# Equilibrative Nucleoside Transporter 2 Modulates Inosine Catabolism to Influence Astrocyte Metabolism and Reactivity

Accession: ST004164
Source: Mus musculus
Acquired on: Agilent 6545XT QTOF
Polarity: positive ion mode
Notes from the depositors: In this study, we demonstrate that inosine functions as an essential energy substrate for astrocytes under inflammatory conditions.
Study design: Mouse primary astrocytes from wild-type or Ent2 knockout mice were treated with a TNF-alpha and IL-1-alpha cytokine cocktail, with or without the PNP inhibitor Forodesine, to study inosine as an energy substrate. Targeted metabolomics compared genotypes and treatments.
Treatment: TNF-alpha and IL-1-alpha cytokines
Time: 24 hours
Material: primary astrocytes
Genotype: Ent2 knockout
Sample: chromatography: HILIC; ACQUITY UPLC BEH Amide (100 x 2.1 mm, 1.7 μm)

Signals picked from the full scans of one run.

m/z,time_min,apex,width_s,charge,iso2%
127.123,3.28,1.0e4,15,-,-
257.197,3.28,6.8e3,4,1,-
224.128,3.28,5.4e3,14,1,-
215.223,3.29,7.3e4,23,1,-
129.139,3.29,2.9e4,23,1,-
160.901,3.29,4.3e3,2,-,-
124.087,3.29,3.0e3,2,-,-
203.223,3.30,1.0e4,24,1,-
370.753,3.30,2.2e3,2,-,-
314.786,3.31,3.4e3,2,-,-
176.875,3.33,1.3e5,3,1,15
94.930,3.33,1.6e4,4,-,-
96.928,3.33,2.3e3,4,-,-
372.829,3.34,5.0e3,4,-,-
470.805,3.34,3.4e3,4,1,39
290.883,3.34,3.0e3,4,-,-
568.782,3.35,6.0e3,4,1,48
666.759,3.35,7.8e3,4,1,52
764.736,3.35,6.1e3,4,1,62
862.712,3.35,3.5e3,5,1,79
962.686,3.36,3.7e3,5,1,25
960.689,3.36,3.4e3,6,1,-
136.940,3.37,1.6e5,16,-,-
1060.662,3.37,2.0e3,6,-,-
234.917,3.38,1.1e5,19,1,13
138.938,3.38,1.4e4,17,-,-
332.895,3.39,1.4e5,22,1,19
630.820,3.39,3.3e3,19,1,11
626.825,3.40,7.2e4,17,1,38
430.870,3.40,1.1e4,22,1,-
822.777,3.40,8.7e3,18,-,-
532.844,3.40,2.0e3,23,-,-
724.801,3.40,1.2e4,14,1,45
824.776,3.40,4.7e3,18,1,23
528.848,3.41,6.1e4,21,1,30
922.752,3.43,4.0e3,21,1,28
1020.728,3.44,2.3e3,21,-,-
920.754,3.45,6.5e3,20,-,-
432.868,3.45,3.1e3,22,-,-
1018.730,3.45,2.9e3,21,-,-
610.850,3.79,6.1e3,5,1,31
512.873,3.79,5.8e3,5,-,-
414.896,3.79,4.2e3,5,-,-
316.920,3.80,1.9e4,3,1,14
218.943,3.80,1.0e4,3,-,-
496.899,3.80,6.3e3,2,-,-
594.876,3.80,4.4e3,1,-,-
300.946,3.81,1.5e4,2,-,-
480.925,3.81,5.6e3,2,-,-
562.928,3.81,5.3e3,1,-,-
578.902,3.81,4.2e3,1,-,-
398.922,3.81,2.4e3,2,-,-
644.931,3.81,2.2e3,1,-,-
382.948,3.81,2.1e3,2,-,-
546.954,3.82,5.5e3,2,-,-
464.952,3.82,5.4e3,2,-,-
710.959,3.82,3.0e3,1,-,-
628.957,3.82,2.8e3,1,-,-
792.963,3.82,2.4e3,2,-,-
925.021,3.86,4.0e3,3,1,-
1007.023,3.86,2.7e3,3,1,-
515.007,3.87,1.9e4,4,1,2
433.004,3.87,1.8e4,4,1,-
679.013,3.87,1.2e4,3,1,-
597.010,3.87,1.0e4,4,1,-
761.015,3.87,9.2e3,3,1,-
843.018,3.87,4.9e3,3,1,-
940.994,3.87,2.6e3,4,1,-
351.000,3.87,2.6e3,4,-,-
268.999,3.88,8.7e4,3,1,-
104.993,3.88,2.7e4,4,1,-
186.995,3.88,2.0e4,3,1,-
530.980,3.88,1.1e4,2,1,6
694.986,3.88,7.1e3,2,1,-
612.983,3.88,5.8e3,3,1,7
776.989,3.88,5.2e3,4,1,7
858.991,3.88,3.2e3,4,1,-
284.972,3.89,3.7e4,2,1,4
448.977,3.89,1.1e4,3,1,5
202.969,3.89,8.0e3,3,-,-
546.954,3.89,4.5e3,3,1,12
120.966,3.89,4.0e3,3,-,-
292.959,3.89,3.2e3,3,-,-
710.960,3.89,3.2e3,2,1,-
366.974,3.89,3.0e3,3,-,-
628.957,3.89,2.6e3,2,-,-
792.963,3.89,2.3e3,2,-,-
300.946,3.89,1.2e4,4,1,9
128.953,3.89,8.5e3,4,-,-
464.952,3.89,5.0e3,3,1,13
554.941,3.89,2.1e3,3,-,-
136.940,3.90,2.2e4,4,1,11
218.943,3.90,6.1e3,4,-,-
308.933,3.90,5.2e3,4,1,7
316.919,3.90,3.8e3,4,-,-
562.928,3.90,1.9e3,3,-,-
570.915,3.90,1.9e3,3,-,-
324.907,3.91,5.1e3,4,-,-
144.927,3.92,1.8e4,5,-,-
162.899,3.92,2.5e3,10,-,-
160.901,3.94,2.9e4,8,-,-
296.065,3.94,2.0e3,3,-,-
94.930,3.95,4.4e3,8,-,-
222.988,3.95,3.2e3,3,-,-
207.014,3.95,3.0e3,3,-,-
178.873,3.95,2.9e3,11,-,-
176.875,3.96,1.7e4,11,-,-
146.118,4.03,1.3e4,6,1,-
84.045,4.03,3.2e3,6,-,-
87.044,4.04,2.8e3,6,-,-
160.133,4.11,9.0e3,7,-,-
553.169,4.14,1.3e5,3,1,4
515.213,4.14,3.3e4,3,1,2
537.195,4.14,3.2e4,4,1,2
810.270,4.14,7.0e3,3,1,8
166.063,4.14,6.6e3,6,1,-
794.295,4.14,2.0e3,3,1,-
258.111,4.15,1.6e6,6,1,1
104.107,4.15,2.0e5,6,1,-
184.073,4.15,3.5e4,5,1,-
86.096,4.15,3.5e4,7,1,-
221.018,4.15,2.5e4,7,1,-
125.000,4.15,2.0e4,6,-,-
284.106,4.15,4.6e3,5,1,-
230.922,4.15,2.4e3,6,-,-
98.984,4.15,2.3e3,6,-,-
296.067,4.16,6.7e5,7,1,5
280.093,4.16,1.7e5,7,1,1
236.993,4.16,4.1e4,7,1,4
400.039,4.16,4.0e3,6,1,9
362.083,4.16,3.7e3,7,1,-
442.086,4.18,2.0e3,5,1,-
369.212,4.24,3.7e3,8,1,-
538.108,4.26,2.9e3,4,1,14
357.212,4.27,5.1e3,10,1,-
139.123,4.28,5.4e3,75,-,-
127.123,4.29,9.0e3,75,-,-
85.084,4.29,2.9e3,65,-,-
84.081,4.43,7.4e4,64,-,-
129.139,4.44,2.0e4,64,-,-
112.112,4.46,8.3e3,64,1,-
461.053,4.47,2.2e3,2,-,-
423.098,4.48,1.1e4,3,1,6
421.084,4.49,5.5e4,3,1,-
459.039,4.49,9.0e3,3,1,-
443.065,4.49,3.1e3,4,1,-
84.045,4.53,1.7e5,4,1,-
102.055,4.53,1.8e4,4,1,-
130.050,4.53,9.4e3,4,1,-
148.060,4.53,4.4e3,4,-,-
56.049,4.53,3.5e3,4,-,-
85.028,4.53,3.0e3,4,-,-
223.972,4.53,2.1e3,4,-,-
261.928,4.54,2.7e3,4,-,-
245.954,4.54,2.5e3,4,-,-
129.102,4.54,7.9e3,8,1,-
112.099,4.54,2.7e3,8,-,-
231.938,4.64,2.1e3,4,-,-
227.114,4.69,4.7e3,4,1,-
156.077,4.69,3.8e3,5,-,-
110.071,4.70,3.4e3,6,-,-
98.060,4.70,3.2e3,4,-,-
198.196,4.72,2.3e3,65,-,-
176.875,4.74,4.6e3,25,-,-
160.901,4.75,3.8e3,24,-,-
141.138,4.78,9.0e3,65,-,-
308.090,4.82,2.2e3,3,-,-
346.046,4.82,2.1e3,3,-,-
216.226,4.99,2.8e3,62,-,-
98.096,5.00,1.3e4,73,-,-
348.070,5.01,2.2e4,3,1,-
146.165,5.02,8.6e3,41,-,-
136.062,5.02,8.5e3,4,1,-
203.223,5.06,2.9e3,63,-,-
608.087,5.08,3.9e3,3,1,-
646.043,5.08,2.7e3,3,1,-
204.086,5.08,2.5e3,3,-,-
664.115,5.12,9.9e3,3,1,4
228.226,5.13,3.2e3,73,-,-
215.223,5.14,3.7e4,42,-,-
89.108,5.14,9.9e3,67,-,-
227.223,5.15,3.5e4,71,-,-
158.165,5.15,1.6e4,46,-,-
115.123,5.16,3.6e3,61,-,-
176.875,5.17,2.8e3,6,-,-
160.901,5.18,3.1e3,5,-,-
72.081,5.20,1.0e4,72,-,-
489.114,5.23,1.6e4,3,1,-
212.043,5.24,9.6e4,2,1,1
423.078,5.24,6.5e3,2,1,-
249.999,5.24,4.9e3,2,-,-
170.057,5.24,4.1e3,2,-,-
123.979,5.24,3.7e3,3,-,-
216.014,5.24,3.2e3,3,-,-
231.988,5.24,2.9e3,3,-,-
258.110,5.24,2.8e3,3,-,-
90.055,5.25,7.1e3,3,-,-
114.066,5.25,5.9e3,3,-,-
132.076,5.25,3.7e3,3,-,-
122.996,5.25,3.0e3,3,-,-
136.048,5.25,2.5e3,3,-,-
195.017,5.25,2.3e3,3,-,-
526.126,5.26,7.4e3,3,1,8
112.112,5.29,6.8e3,8,-,-
129.139,5.30,1.6e4,8,1,-
399.144,5.33,2.1e4,4,1,4
137.045,5.33,2.5e4,3,1,-
387.009,5.33,3.7e3,3,1,-
250.092,5.33,2.3e3,6,-,-
146.165,5.37,7.3e3,8,-,-
203.222,5.37,2.4e3,8,-,-
160.901,5.37,2.0e3,7,-,-
428.036,5.48,4.0e4,3,1,1
136.062,5.48,2.7e3,4,-,-
465.991,5.48,1.8e3,3,-,-
112.051,5.50,3.4e3,4,-,-
179.981,5.56,2.3e3,5,-,-
142.026,5.57,4.0e3,4,-,-
340.080,5.58,6.4e3,2,1,-
728.167,5.65,1.8e4,2,1,9
264.050,5.72,1.9e3,9,-,-
286.086,5.73,5.3e3,8,1,-
263.052,5.73,5.5e3,9,-,-
71.073,5.73,2.9e3,7,-,-
184.966,5.73,1.9e3,8,-,-
184.074,5.74,3.1e6,7,1,-
86.097,5.74,2.5e5,6,1,-
125.000,5.74,2.3e5,6,1,-
98.985,5.74,3.6e4,6,-,-
166.063,5.74,2.8e4,6,1,-
104.107,5.74,2.1e4,6,1,-
146.981,5.74,2.2e3,7,-,-
367.140,5.75,2.0e5,3,1,1
222.029,5.75,1.5e4,6,1,7
427.105,5.75,1.1e4,4,1,-
80.974,5.75,5.9e3,7,-,-
62.963,5.75,2.2e3,6,-,-
206.055,5.76,1.3e4,7,-,-
262.051,5.78,1.0e5,9,-,-
205.154,5.82,2.3e3,8,-,-
158.165,5.85,3.1e3,7,-,-
508.003,5.91,5.3e4,6,1,1
529.983,5.91,5.4e3,7,1,-
545.957,5.92,5.9e3,7,1,7
247.094,5.93,2.2e3,6,-,-
119.035,5.95,2.1e3,10,-,-
136.062,5.96,3.7e4,9,1,-
146.165,6.10,1.9e3,4,-,-
112.112,6.11,2.1e3,5,-,-
175.119,6.12,8.1e4,4,1,-
116.071,6.12,1.0e4,5,1,-
130.097,6.12,6.7e3,4,1,-
184.073,6.14,6.9e4,5,1,-
262.050,6.14,3.5e3,6,1,-
484.974,6.16,4.4e3,4,1,-
613.160,6.17,2.1e5,4,1,6
651.113,6.18,5.2e3,5,1,15
635.140,6.18,4.3e3,5,1,10
189.134,6.22,2.9e3,6,1,-
483.990,6.36,2.3e3,4,-,-
112.051,6.38,3.9e3,8,-,-
139.123,6.39,3.9e3,102,-,-
375.223,6.46,7.7e3,3,1,-
523.996,6.47,3.6e3,5,1,-
130.086,6.52,4.2e3,9,1,-
189.159,6.52,2.2e4,7,1,-
115.123,6.62,2.8e3,93,-,-
144.102,6.63,2.0e3,7,-,-
260.197,6.64,1.4e4,6,1,-
112.112,6.64,3.9e3,65,-,-
242.642,6.66,3.8e3,5,2,-
89.108,6.72,8.1e3,84,-,-
218.149,6.75,3.9e3,5,1,-
228.226,6.77,3.1e3,233,-,-
158.165,6.79,1.4e4,83,-,-
141.138,6.83,5.6e3,85,-,-
144.102,6.86,1.1e5,6,1,-
84.081,6.86,1.0e5,11,1,-
161.129,6.86,2.5e4,6,1,-
72.081,6.86,2.4e4,8,1,-
227.223,6.92,3.0e4,223,-,-
127.123,6.96,5.3e3,93,-,-
246.182,6.99,1.4e5,6,1,1
98.096,6.99,8.3e3,93,-,-
142.086,6.99,5.2e3,9,1,-
129.139,7.00,8.5e3,65,-,-
230.186,7.00,7.2e3,8,1,-
215.223,7.10,1.9e4,64,-,-
118.086,7.12,2.2e3,125,-,-
173.074,7.12,2.9e3,23,-,-
146.165,7.13,6.3e3,63,-,-
357.249,7.15,1.1e4,10,1,-
261.174,7.17,1.7e4,22,-,-
175.144,7.21,2.4e3,9,-,-
298.186,7.22,2.5e3,10,1,-
369.249,7.37,2.5e3,10,1,-
713.218,7.58,2.7e3,5,-,-
997.699,7.59,6.7e3,4,1,-
621.570,7.59,6.3e3,4,-,-
713.075,7.59,2.9e3,4,-,-
621.069,7.59,2.3e3,4,1,-
997.498,7.59,2.2e3,4,-,-
712.931,7.59,2.0e3,5,-,-
621.820,7.59,1.9e3,4,-,-
709.936,7.60,1.1e5,3,1,-
828.090,7.60,1.1e5,3,1,-
710.079,7.60,1.1e5,3,1,-
993.506,7.60,8.7e4,3,1,1
993.706,7.60,8.2e4,3,1,1
828.424,7.60,7.8e4,3,1,-
827.922,7.60,7.8e4,3,3,-
710.222,7.60,7.8e4,3,1,-
709.792,7.60,7.5e4,3,1,-
993.906,7.60,6.0e4,3,1,1
993.305,7.60,5.6e4,3,1,2
710.365,7.60,4.7e4,3,1,-
994.106,7.60,3.5e4,3,1,-
827.755,7.60,2.6e4,3,1,5
710.508,7.60,2.5e4,3,1,-
709.648,7.60,2.4e4,3,1,-
993.103,7.60,1.8e4,3,-,-
997.900,7.60,9.2e3,3,1,-
998.101,7.60,8.9e3,3,1,-
621.445,7.60,8.9e3,4,-,-
621.319,7.60,8.0e3,4,-,-
998.301,7.60,6.5e3,3,-,-
621.193,7.60,6.0e3,4,2,-
998.501,7.60,4.2e3,3,-,-
831.751,7.60,3.5e3,4,3,-
1001.294,7.60,3.1e3,3,1,-
1241.625,7.60,2.8e3,3,1,-
1001.494,7.60,2.4e3,4,1,-
1000.893,7.60,2.2e3,3,1,36
831.584,7.60,2.1e3,4,3,-
1241.374,7.60,2.1e3,3,2,-
834.412,7.60,2.1e3,4,1,-
1242.126,7.60,2.0e3,3,-,-
1001.695,7.60,2.0e3,3,1,-
1001.093,7.61,2.9e3,4,1,15
713.360,7.61,1.8e3,4,-,-
712.220,7.71,2.2e3,4,-,-
246.181,7.85,2.0e3,7,-,-
206.151,7.96,1.9e3,16,2,-
779.611,8.06,1.8e3,20,-,-
952.633,8.07,2.8e3,20,-,-
952.521,8.07,2.2e3,22,-,-
952.410,8.10,1.9e3,20,-,-
779.519,8.11,2.0e3,21,-,-
174.160,8.94,2.7e3,12,1,-
343.144,8.95,5.8e3,18,2,-
510.196,8.95,2.2e3,19,-,-
685.280,8.98,2.5e3,16,-,-
176.092,9.00,3.0e3,20,-,-
224.128,11.23,4.8e3,388,-,-
201.102,12.49,2.4e3,102,-,-
116.107,13.07,6.8e3,85,-,-
122.081,13.17,2.1e3,253,-,-
